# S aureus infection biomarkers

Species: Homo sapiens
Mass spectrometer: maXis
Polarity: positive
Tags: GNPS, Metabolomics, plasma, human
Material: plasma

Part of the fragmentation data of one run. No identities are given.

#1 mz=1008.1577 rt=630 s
  (109.1002,3)
  (133.0823,5)
  (149.1265,3)
  (177.1103,5)
  (189.0919,4)
  (265.2476,3)
  (283.2584,5)
  (284.2724,3)
  (309.2783,85)
  (310.2832,13)
  (311.2815,3)
  (349.1835,4)
  (437.1900,3)
  (525.3087,3)
  (613.4299,3)
  (789.5291,5)
  (920.6016,3)
  (951.1171,3)
  (1005.6436,5)
  (1006.1568,3)
  (1008.1572,100)

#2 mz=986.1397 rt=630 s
  (133.0878,5)
  (145.0457,3)
  (177.1058,3)
  (283.2575,4)
  (287.1443,3)
  (305.1544,4)
  (309.1908,3)
  (309.2769,88)
  (310.2778,16)
  (311.2772,5)
  (349.1822,3)
  (391.1899,3)
  (437.2326,4)
  (525.2902,4)
  (955.4104,3)
  (986.1410,100)

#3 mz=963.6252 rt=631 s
  (95.0852,3)
  (133.0816,4)
  (217.1017,3)
  (239.2013,3)
  (273.2561,5)
  (283.2680,5)
  (284.2632,4)
  (309.2747,97)
  (310.2776,20)
  (311.2759,3)
  (349.1867,5)
  (393.2116,3)
  (525.2908,3)
  (529.3591,3)
  (570.3245,3)
  (613.3361,4)
  (702.3983,4)
  (884.5779,3)
  (907.0972,4)
  (928.5951,3)
  (960.6203,4)
  (961.5858,4)
  (963.6229,100)

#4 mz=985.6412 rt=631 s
  (133.0815,2)
  (147.0448,2)
  (177.1149,1)
  (189.0981,1)
  (201.1136,1)
  (265.2595,2)
  (266.2633,1)
  (283.2606,4)
  (305.1510,2)
  (309.2766,58)
  (310.2810,16)
  (311.2818,2)
  (375.2141,1)
  (437.2391,2)
  (481.2751,2)
  (525.2894,2)
  (569.3085,3)
  (569.3914,2)
  (613.3312,2)
  (613.4270,2)
  (614.3560,1)
  (657.3618,1)
  (657.4562,1)
  (701.4739,2)
  (789.5287,1)
  (897.6032,2)
  (898.0739,1)
  (907.0922,2)
  (919.6017,1)
  (920.1121,1)
  (942.1229,1)
  (951.1146,2)
  (958.0374,1)
  (982.9166,1)
  (983.6313,2)
  (985.6392,100)

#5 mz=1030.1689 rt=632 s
  (113.0561,2)
  (133.0858,2)
  (147.0489,2)
  (201.1614,1)
  (283.2613,2)
  (309.2766,57)
  (310.2777,14)
  (354.3175,1)
  (393.2046,2)
  (419.2133,1)
  (481.2753,1)
  (482.2693,2)
  (507.2883,1)
  (525.2831,2)
  (525.3798,1)
  (569.3171,1)
  (569.4056,2)
  (570.3090,2)
  (613.3456,2)
  (613.4214,2)
  (614.4249,1)
  (702.4572,1)
  (745.4999,1)
  (789.5513,1)
  (877.6122,1)
  (942.1161,4)
  (942.6089,2)
  (950.5753,2)
  (950.6276,1)
  (963.6085,2)
  (1010.5817,1)
  (1027.6382,2)
  (1028.4968,1)
  (1030.1692,100)

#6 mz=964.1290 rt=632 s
  (133.0879,1)
  (177.1130,1)
  (265.2532,3)
  (283.2571,4)
  (284.8018,1)
  (305.1536,2)
  (309.2766,45)
  (310.2809,11)
  (311.2856,3)
  (331.1689,1)
  (335.2952,1)
  (353.2699,1)
  (375.2043,1)
  (481.2608,2)
  (525.2819,2)
  (569.3118,2)
  (569.3807,1)
  (613.4238,2)
  (657.4533,2)
  (701.4528,2)
  (745.5064,2)
  (789.5339,2)
  (884.5715,2)
  (885.0868,2)
  (949.5345,1)
  (961.1158,2)
  (961.5928,2)
  (962.0986,3)
  (962.6180,2)
  (964.1279,100)

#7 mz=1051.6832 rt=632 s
  (89.0591,5)
  (133.0824,4)
  (166.0813,3)
  (177.1080,4)
  (247.2356,4)
  (283.2552,6)
  (309.2766,100)
  (310.2425,3)
  (310.2817,23)
  (311.2821,8)
  (353.3049,4)
  (437.2430,4)
  (450.8052,3)
  (478.2985,3)
  (481.2560,9)
  (525.2885,12)
  (569.3246,4)
  (570.4022,6)
  (613.3341,3)
  (613.4312,3)
  (701.3885,7)
  (727.4925,3)
  (745.5163,3)
  (789.5309,5)
  (943.1091,3)
  (963.6254,7)
  (964.1277,12)
  (964.2053,4)
  (964.6358,10)
  (965.1517,3)
  (965.6490,3)
  (986.1302,3)
  (1008.6721,4)
  (1049.6558,5)
  (1051.6843,90)

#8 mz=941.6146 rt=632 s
  (87.0421,2)
  (133.0861,8)
  (144.0746,2)
  (177.1131,5)
  (189.0929,2)
  (199.0879,2)
  (247.2388,2)
  (265.2494,5)
  (283.2567,5)
  (299.0696,2)
  (305.1566,3)
  (309.2777,97)
  (310.2802,19)
  (311.2828,4)
  (313.1514,2)
  (437.2383,2)
  (481.2540,6)
  (525.2836,6)
  (701.4680,2)
  (939.1286,2)
  (941.6116,100)

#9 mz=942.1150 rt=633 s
  (89.0595,3)
  (95.0854,2)
  (133.0827,2)
  (137.0532,1)
  (147.0652,1)
  (177.1096,1)
  (192.0767,1)
  (215.1297,1)
  (265.2547,2)
  (283.2580,3)
  (309.2182,1)
  (309.2781,45)
  (310.2779,10)
  (311.2831,1)
  (331.6872,1)
  (375.2075,2)
  (437.2329,1)
  (437.2550,1)
  (437.3174,1)
  (481.2478,2)
  (481.3581,1)
  (482.2675,1)
  (507.3637,1)
  (525.2869,3)
  (552.3041,1)
  (569.3047,2)
  (614.3487,1)
  (614.4388,1)
  (658.4760,1)
  (745.4922,1)
  (906.5766,1)
  (939.6352,2)
  (940.1943,1)
  (940.5902,1)
  (942.1157,100)

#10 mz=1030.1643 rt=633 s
  (133.0816,2)
  (145.0517,2)
  (177.1119,3)
  (188.0874,1)
  (291.2724,2)
  (309.2757,43)
  (310.2816,21)
  (311.2763,4)
  (349.1862,2)
  (353.3084,2)
  (393.2110,2)
  (437.2319,2)
  (481.2615,2)
  (526.2910,3)
  (569.3258,2)
  (569.4269,2)
  (613.4182,3)
  (614.4567,2)
  (657.4561,3)
  (658.4503,2)
  (701.4675,2)
  (789.5475,2)
  (863.0512,1)
  (919.5983,2)
  (920.5946,2)
  (941.6215,2)
  (942.1387,3)
  (942.6246,5)
  (943.1248,2)
  (951.6204,1)
  (964.1202,2)
  (970.6081,1)
  (986.6359,2)
  (1025.9869,2)
  (1028.1698,2)
  (1030.1667,100)

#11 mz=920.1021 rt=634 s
  (133.0865,3)
  (205.1637,2)
  (265.2541,7)
  (266.2431,2)
  (283.2611,6)
  (309.2786,49)
  (310.2806,12)
  (311.2917,4)
  (481.2621,4)
  (481.3401,3)
  (525.3687,3)
  (569.3131,2)
  (701.4114,2)
  (884.5784,2)
  (885.0582,2)
  (917.5781,2)
  (920.0995,100)

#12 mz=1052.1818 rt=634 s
  (133.0895,15)
  (147.1081,5)
  (221.1449,6)
  (269.1370,5)
  (283.2612,5)
  (309.2274,5)
  (309.2786,97)
  (309.6621,5)
  (310.2784,29)
  (311.2860,6)
  (311.3098,5)
  (353.3212,6)
  (393.1672,5)
  (437.2376,5)
  (481.2745,5)
  (525.2867,6)
  (525.3794,8)
  (569.3180,8)
  (613.4279,5)
  (657.3490,5)
  (941.6158,5)
  (942.6031,8)
  (963.6021,6)
  (963.6429,5)
  (964.1363,11)
  (964.6428,10)
  (965.1302,5)
  (965.6406,7)
  (966.1279,6)
  (972.6205,7)
  (1017.1739,5)
  (1048.8317,5)
  (1052.1820,100)

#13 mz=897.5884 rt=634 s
  (87.0446,4)
  (90.0633,3)
  (133.0834,5)
  (184.0798,3)
  (191.1776,3)
  (217.1032,5)
  (265.2570,4)
  (283.2613,13)
  (284.2759,4)
  (287.1476,5)
  (305.1557,3)
  (309.2779,89)
  (310.2803,14)
  (311.2790,6)
  (525.2789,6)
  (569.3301,3)
  (893.5833,3)
  (897.5803,100)

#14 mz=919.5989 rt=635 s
  (107.0824,2)
  (123.1146,1)
  (133.0840,2)
  (145.0661,1)
  (149.1336,1)
  (247.2329,1)
  (261.1326,1)
  (265.2556,4)
  (266.2574,1)
  (283.2629,3)
  (309.1981,1)
  (309.2769,54)
  (310.2811,10)
  (311.2783,1)
  (331.1821,1)
  (349.1752,1)
  (437.2554,1)
  (481.2655,2)
  (516.8154,1)
  (525.2785,1)
  (526.2863,1)
  (613.3281,1)
  (657.4408,1)
  (701.4641,1)
  (833.0768,1)
  (885.5707,1)
  (915.5875,1)
  (917.0597,1)
  (917.5984,1)
  (919.5986,100)

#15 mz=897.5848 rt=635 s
  (133.0860,7)
  (177.1103,2)
  (185.1475,2)
  (261.1327,4)
  (265.2516,5)
  (283.2615,3)
  (309.2779,58)
  (310.2809,18)
  (311.2930,2)
  (437.2324,4)
  (525.2783,2)
  (525.3727,2)
  (893.6158,3)
  (896.0619,2)
  (897.5885,100)

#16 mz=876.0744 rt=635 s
  (155.1395,5)
  (283.2592,8)
  (309.2775,98)
  (310.2795,21)
  (657.4391,5)
  (747.5089,6)
  (876.0643,100)

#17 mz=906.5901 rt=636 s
  (109.0954,5)
  (133.0821,15)
  (177.1089,6)
  (283.2231,6)
  (283.2614,37)
  (284.2714,9)
  (305.9814,13)
  (307.2700,5)
  (309.2777,100)
  (310.2812,22)
  (311.2898,6)
  (357.2643,5)
  (525.2897,9)
  (738.5045,6)
  (875.5699,8)
  (876.0969,6)
  (876.5784,7)
  (906.5925,46)

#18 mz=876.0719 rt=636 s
  (133.0871,6)
  (177.1113,3)
  (265.2530,5)
  (309.1914,3)
  (309.2784,54)
  (310.2793,9)
  (311.2845,4)
  (394.2133,2)
  (481.2680,3)
  (613.4100,3)
  (683.4386,3)
  (876.0737,100)

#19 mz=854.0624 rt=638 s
  (133.0844,9)
  (135.1192,5)
  (283.2617,5)
  (305.9633,5)
  (309.2763,84)
  (310.2783,23)
  (311.2894,8)
  (481.2642,8)
  (525.2889,9)
  (854.0638,100)

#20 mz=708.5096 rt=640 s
  (363.1798,2)
  (439.2029,14)
  (440.2051,4)
  (495.2650,91)
  (496.2684,26)
  (497.2615,3)
  (551.1710,4)
  (551.3262,100)
  (552.3303,31)
  (553.3331,9)
  (607.3922,74)
  (608.3939,41)
  (609.3919,7)
  (639.4967,5)
  (640.4979,3)
  (663.4480,35)
  (664.4568,19)
  (665.4631,7)
  (705.5192,6)
  (706.5040,4)

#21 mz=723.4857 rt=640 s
  (383.1360,2)
  (439.1151,1)
  (439.1549,1)
  (439.2027,12)
  (440.2115,2)
  (495.1722,2)
  (495.2644,65)
  (496.2692,19)
  (497.2692,5)
  (551.2427,2)
  (551.3270,63)
  (552.3309,28)
  (553.3331,4)
  (607.2822,2)
  (607.3887,63)
  (608.3920,20)
  (609.4018,2)
  (663.4495,27)
  (664.4558,10)
  (665.4564,4)
  (685.3188,3)
  (685.4358,100)
  (686.4338,18)

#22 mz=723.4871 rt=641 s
  (184.0699,2)
  (363.1650,2)
  (383.1482,2)
  (439.1516,1)
  (439.1999,16)
  (440.2041,4)
  (495.1393,1)
  (495.2645,82)
  (496.2695,25)
  (497.2725,7)
  (498.2680,1)
  (551.3271,89)
  (552.2101,2)
  (552.3289,35)
  (553.3355,6)
  (607.2729,2)
  (607.3889,58)
  (608.3929,27)
  (609.3469,2)
  (609.3945,5)
  (663.3020,1)
  (663.4540,28)
  (664.4581,16)
  (665.4537,3)
  (685.4343,100)
  (686.4379,20)

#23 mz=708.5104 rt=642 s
  (383.1365,4)
  (439.2012,19)
  (440.2039,9)
  (441.2127,2)
  (495.1591,4)
  (495.2621,93)
  (496.2681,36)
  (497.2662,5)
  (551.2491,4)
  (551.3267,100)
  (552.3367,39)
  (553.3362,8)
  (607.3891,81)
  (608.3924,49)
  (609.4039,3)
  (610.3997,4)
  (639.5043,3)
  (663.4489,56)
  (664.4556,29)
  (665.4728,6)
  (705.4991,5)
  (706.5754,2)

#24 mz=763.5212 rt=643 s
  (101.0693,40)
  (184.0731,100)
  (185.0729,21)
  (249.1108,5)
  (309.2756,5)
  (623.4892,6)
  (760.4818,5)
  (761.4894,5)

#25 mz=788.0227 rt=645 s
  (124.0820,5)
  (146.9784,6)
  (184.0702,100)
  (185.0721,15)

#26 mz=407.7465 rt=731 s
  (86.0938,8)
  (124.9986,36)
  (130.9990,10)
  (140.9819,18)
  (143.0007,12)
  (152.9996,7)
  (154.9934,8)
  (157.0138,10)
  (159.0095,7)
  (163.0143,57)
  (165.0202,7)
  (166.9992,8)
  (167.0357,6)
  (169.0150,11)
  (170.9956,14)
  (171.0305,8)
  (174.9883,26)
  (176.9846,7)
  (181.0224,12)
  (184.0717,100)
  (185.0090,16)
  (187.0031,8)
  (189.0045,39)
  (190.9983,17)
  (199.0002,7)
  (199.0250,12)
  (201.0013,8)
  (203.0197,12)
  (209.0086,7)
  (211.0219,7)
  (225.0391,11)
  (239.0540,11)
  (258.0086,7)
  (333.1530,15)
  (334.1615,7)
  (335.1655,23)

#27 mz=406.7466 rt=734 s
  (86.0963,17)
  (98.9834,7)
  (102.0920,7)
  (116.9798,9)
  (124.9993,35)
  (128.9637,7)
  (130.9993,12)
  (140.9835,11)
  (157.0160,8)
  (163.0141,93)
  (174.9880,22)
  (176.9862,7)
  (178.9766,7)
  (181.0265,21)
  (183.0299,9)
  (184.0724,86)
  (185.0063,8)
  (185.0770,7)
  (189.0047,20)
  (189.0369,10)
  (190.9999,8)
  (201.0050,8)
  (203.0186,8)
  (214.9335,10)
  (255.0670,17)
  (256.0000,24)
  (283.1125,8)
  (331.1360,13)
  (332.1510,9)
  (333.1492,48)
  (334.1664,20)
  (335.1658,100)
  (336.1676,16)
  (337.1581,8)
  (351.1612,17)
  (353.1729,13)

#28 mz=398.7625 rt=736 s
  (86.0796,4)
  (104.1054,3)
  (115.9574,8)
  (116.9699,4)
  (117.9586,4)
  (124.9969,9)
  (133.9687,20)
  (151.9799,7)
  (162.9482,3)
  (163.0152,23)
  (180.9557,4)
  (181.0243,4)
  (184.0718,13)
  (198.9629,4)
  (216.9823,4)
  (226.8863,3)
  (247.9294,4)
  (287.9464,4)
  (291.9387,3)
  (311.1878,3)
  (311.9430,3)
  (313.2018,8)
  (317.1768,4)
  (319.1949,29)
  (320.1978,4)
  (321.2097,3)
  (331.2153,14)
  (332.2162,4)
  (335.1886,4)
  (337.2053,100)
  (338.2056,12)
  (339.2195,10)
  (352.9359,3)
  (355.2178,3)
  (373.9594,3)
  (393.9712,4)

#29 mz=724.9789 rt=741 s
  (120.0825,3)
  (121.9642,4)
  (170.0612,2)
  (187.0675,2)
  (207.1126,3)
  (235.1040,2)
  (561.0005,5)
  (561.9954,2)
  (582.0126,13)
  (599.9347,2)
  (601.9340,2)
  (601.9779,2)
  (602.0193,8)
  (603.0248,2)
  (619.9521,2)
  (637.9459,3)
  (639.9643,2)
  (643.9545,2)
  (661.9438,2)
  (663.9400,3)
  (665.9580,2)
  (681.9587,15)
  (682.9438,2)
  (683.8792,3)
  (683.9507,22)
  (684.9442,2)
  (685.9561,7)
  (701.9642,100)
  (702.8250,2)
  (702.9601,17)
  (703.9657,45)
  (704.9612,7)
  (711.9571,19)
  (712.9553,4)
  (713.9562,11)
  (724.9715,8)
